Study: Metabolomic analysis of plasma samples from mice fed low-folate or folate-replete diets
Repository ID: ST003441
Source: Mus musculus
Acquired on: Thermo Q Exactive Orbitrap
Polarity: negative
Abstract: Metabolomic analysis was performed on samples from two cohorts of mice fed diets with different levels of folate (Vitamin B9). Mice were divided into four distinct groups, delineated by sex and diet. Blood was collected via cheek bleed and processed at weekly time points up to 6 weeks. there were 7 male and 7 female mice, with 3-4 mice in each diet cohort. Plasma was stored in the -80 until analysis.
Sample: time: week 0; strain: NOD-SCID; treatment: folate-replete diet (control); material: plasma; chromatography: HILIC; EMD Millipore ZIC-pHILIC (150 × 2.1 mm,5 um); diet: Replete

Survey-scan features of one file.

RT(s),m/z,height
505,271.744,6.1e4
505,349.659,5.4e4
505,166.045,5.3e4
507,125.900,3.6e5
507,316.982,3.5e5
507,337.064,3.2e5
507,97.004,2.6e5
507,368.125,2.4e5
507,226.761,1.9e5
507,315.056,1.8e5
507,325.041,1.6e5
507,238.008,1.4e5
507,888.223,1.4e5
507,191.057,1.2e5
507,270.928,1.1e5
507,350.657,1.1e5
507,315.985,9.4e4
507,324.099,8.9e4
507,273.948,7.3e4
507,348.658,6.8e4
507,333.996,5.4e4
507,305.709,4.1e4
508,257.734,4.7e5
508,259.732,3.8e5
508,181.072,3.7e5
508,325.095,3.4e5
508,303.682,2.1e5
508,301.684,1.7e5
508,255.736,1.5e5
508,305.680,1.5e5
508,268.930,1.1e5
508,258.945,1.0e5
508,217.780,9.8e4
508,986.580,7.2e4
508,293.049,7.2e4
508,394.959,7.2e4
508,299.686,6.8e4
508,309.064,5.6e4
508,548.151,4.9e4
508,346.119,4.4e4
509,302.683,3.9e5
509,306.679,3.7e5
509,215.782,3.7e5
509,211.787,2.9e5
509,140.920,2.6e5
509,261.730,2.0e5
509,264.726,1.9e5
509,322.083,1.8e5
509,807.019,1.4e5
509,236.939,1.2e5
509,807.384,1.2e5
509,260.943,1.2e5
509,262.996,1.1e5
509,257.820,1.0e5
509,255.823,1.0e5
509,238.936,9.1e4
509,888.122,7.9e4
509,351.658,7.1e4
509,310.675,5.6e4
509,306.708,5.3e4
510,142.918,3.4e5
510,256.736,2.8e5
510,339.003,2.4e5
510,214.996,2.0e5
510,807.292,1.2e5
510,300.685,1.1e5
510,887.822,1.1e5
510,216.993,7.9e4
510,224.980,7.1e4
511,212.786,4.9e5
511,218.779,4.2e5
511,236.963,3.4e5
511,337.005,2.3e5
511,182.811,1.8e5
511,214.957,1.7e5
511,216.954,1.6e5
511,192.989,1.3e5
511,220.776,1.3e5
511,260.998,1.2e5
511,246.099,9.8e4
511,349.004,6.7e4
511,344.147,6.6e4
511,739.932,6.6e4
511,194.997,6.1e4
511,265.922,5.3e4
511,243.099,4.8e4
511,258.110,4.7e4
512,197.808,4.0e5
512,195.811,3.1e5
512,292.005,1.3e5
512,173.829,1.3e5
512,356.859,1.2e5
512,288.993,9.1e4
512,232.083,7.2e4
512,314.849,6.5e4
512,189.041,5.3e4
512,304.708,5.2e4
512,410.837,5.1e4
512,310.706,3.9e4
514,330.862,5.1e5
